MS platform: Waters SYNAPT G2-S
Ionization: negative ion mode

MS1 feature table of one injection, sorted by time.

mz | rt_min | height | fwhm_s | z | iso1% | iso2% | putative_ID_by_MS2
457.125 | 4.08 | 2.6e3 | 17 | 1 | 24 | - |
389.174 | 4.08 | 2.5e3 | 17 | - | - | - |
217.015 | 4.16 | 3.2e4 | 25 | 1 | 10 | 5 |
387.195 | 4.16 | 3.7e3 | 16 | - | - | - |
447.084 | 4.22 | 2.0e4 | 16 | - | - | - |
401.173 | 4.22 | 4.0e3 | 13 | - | - | - |
287.146 | 4.22 | 3.3e3 | 16 | - | - | - |
265.103 | 4.30 | 8.5e3 | 15 | - | - | - |
447.178 | 4.30 | 4.6e3 | 12 | - | - | - |
247.152 | 4.30 | 2.8e3 | 43 | - | - | - |
375.158 | 4.30 | 2.4e3 | 28 | 1 | 27 | - |
355.042 | 4.30 | 2.3e3 | 12 | - | - | - |
187.096 | 4.36 | 1.3e5 | 16 | 1 | 8 | - |
209.077 | 4.36 | 5.8e4 | 16 | 1 | 11 | - |
125.096 | 4.36 | 2.3e4 | 16 | - | - | - |
277.063 | 4.36 | 6.6e3 | 16 | - | - | - |
343.133 | 4.36 | 5.1e3 | 20 | - | - | - |
385.140 | 4.36 | 4.8e3 | 25 | 1 | 20 | - |
169.085 | 4.36 | 3.3e3 | 20 | - | - | - |
241.105 | 4.36 | 3.0e3 | 36 | - | - | - |
347.155 | 4.36 | 2.4e3 | 20 | - | - | - |
507.136 | 4.41 | 1.2e4 | 15 | - | - | - |
259.025 | 4.41 | 3.8e3 | 20 | - | - | - |
539.236 | 4.41 | 3.0e3 | 36 | 1 | 31 | - |
425.136 | 4.41 | 2.6e3 | 15 | - | - | - |
527.237 | 4.49 | 1.5e4 | 25 | - | - | - |
497.228 | 4.49 | 1.3e4 | 25 | - | - | - |
385.179 | 4.49 | 9.0e3 | 13 | 1 | 20 | - |
370.126 | 4.49 | 5.9e3 | 12 | 1 | 24 | - |
396.104 | 4.49 | 4.2e3 | 12 | - | - | - |
373.143 | 4.49 | 3.5e3 | 13 | - | - | - |
455.182 | 4.55 | 9.5e3 | 21 | - | - | - |
153.091 | 4.55 | 4.0e3 | 20 | - | - | - |
449.193 | 4.55 | 3.6e3 | 45 | - | - | - |
219.061 | 4.55 | 3.3e3 | 17 | - | - | - |
183.101 | 4.55 | 3.2e3 | 21 | - | - | - |
377.173 | 4.55 | 2.8e3 | 28 | - | - | - |
269.147 | 4.63 | 8.2e5 | 13 | 1 | 11 | 1 |
495.212 | 4.63 | 3.6e4 | 25 | - | - | - |
337.132 | 4.63 | 2.1e4 | 17 | - | - | - |
251.137 | 4.63 | 1.7e4 | 13 | - | - | - |
319.186 | 4.63 | 1.7e4 | 12 | - | - | - |
145.061 | 4.63 | 1.4e4 | 17 | - | - | - |
207.148 | 4.63 | 9.1e3 | 13 | - | - | - |
127.050 | 4.63 | 8.0e3 | 17 | - | - | - |
361.143 | 4.63 | 6.2e3 | 13 | 1 | 19 | - |
389.137 | 4.63 | 2.6e3 | 17 | - | - | - |
411.194 | 4.63 | 2.4e3 | 17 | - | - | - |
345.149 | 4.69 | 3.7e6 | 13 | 1 | 16 | 2 |
691.300 | 4.69 | 9.4e5 | 33 | - | - | - |
713.281 | 4.69 | 3.0e5 | 21 | - | - | - |
405.168 | 4.69 | 9.6e4 | 12 | 1 | 18 | 5 |
413.134 | 4.69 | 3.5e4 | 13 | 1 | 21 | - |
715.287 | 4.69 | 2.0e4 | 20 | - | - | - |
445.070 | 4.69 | 1.5e4 | 28 | 1 | 32 | - |
285.129 | 4.69 | 5.5e3 | 17 | - | - | - |
444.063 | 4.69 | 4.0e3 | 21 | - | - | - |
137.023 | 4.69 | 2.5e3 | 17 | - | - | - |
347.165 | 4.77 | 1.4e4 | 23 | - | - | - |
245.137 | 4.77 | 9.4e3 | 32 | - | - | - |
285.166 | 4.77 | 4.5e3 | 20 | - | - | - |
267.118 | 4.77 | 3.7e3 | 32 | - | - | - |
425.136 | 4.77 | 2.2e3 | 20 | - | - | - |
327.104 | 4.77 | 1.9e3 | 20 | - | - | - |
201.020 | 4.83 | 1.2e4 | 12 | - | - | - | C8H9O4S-
427.150 | 4.83 | 1.0e4 | 16 | - | - | - |
217.015 | 4.83 | 6.7e3 | 12 | - | - | - |
383.146 | 4.83 | 4.7e3 | 25 | - | - | - |
361.180 | 4.83 | 3.1e3 | 28 | 1 | 25 | - |
269.136 | 4.88 | 6.9e3 | 15 | - | - | - |
363.160 | 4.88 | 2.6e3 | 20 | - | - | - |
345.150 | 4.96 | 1.6e6 | 13 | 1 | 15 | - |
413.135 | 4.96 | 7.5e4 | 16 | 1 | 17 | 3 |
389.084 | 4.96 | 7.5e4 | 13 | 1 | 16 | - |
429.187 | 4.96 | 8.0e3 | 13 | 1 | 20 | - |
481.120 | 4.96 | 7.5e3 | 16 | 1 | 22 | - |
444.064 | 4.96 | 6.2e3 | 21 | - | - | - |
429.102 | 4.96 | 3.9e3 | 28 | - | - | - |
549.105 | 4.96 | 3.6e3 | 13 | - | - | - |
465.098 | 4.96 | 2.8e3 | 41 | - | - | - |
403.105 | 4.96 | 2.5e3 | 16 | - | - | - |
490.065 | 4.96 | 2.0e3 | 28 | - | - | - |
285.130 | 4.96 | 2.0e3 | 25 | - | - | - |
411.065 | 5.02 | 1.1e4 | 13 | - | - | - |
329.064 | 5.02 | 5.4e3 | 12 | - | - | - |
393.231 | 5.02 | 2.2e3 | 12 | - | - | - |
283.115 | 5.10 | 5.6e3 | 25 | - | - | - |
383.163 | 5.10 | 3.0e3 | 28 | - | - | - |
387.194 | 5.10 | 2.7e3 | 16 | 1 | 14 | - |
183.101 | 5.10 | 2.3e3 | 16 | - | - | - |
381.130 | 5.16 | 6.1e3 | 13 | - | - | - |
385.179 | 5.16 | 5.7e3 | 20 | - | - | - |
185.117 | 5.16 | 3.5e3 | 15 | - | - | - |
377.077 | 5.16 | 3.0e3 | 15 | - | - | - |
513.223 | 5.16 | 2.7e3 | 28 | 1 | 31 | - |
477.204 | 5.16 | 2.5e3 | 41 | - | - | - |
279.120 | 5.16 | 2.1e3 | 15 | - | - | - |
425.173 | 5.24 | 1.9e4 | 15 | 1 | 25 | - |
433.198 | 5.24 | 4.3e3 | 15 | 1 | 23 | - |
493.158 | 5.24 | 3.5e3 | 12 | - | - | - |
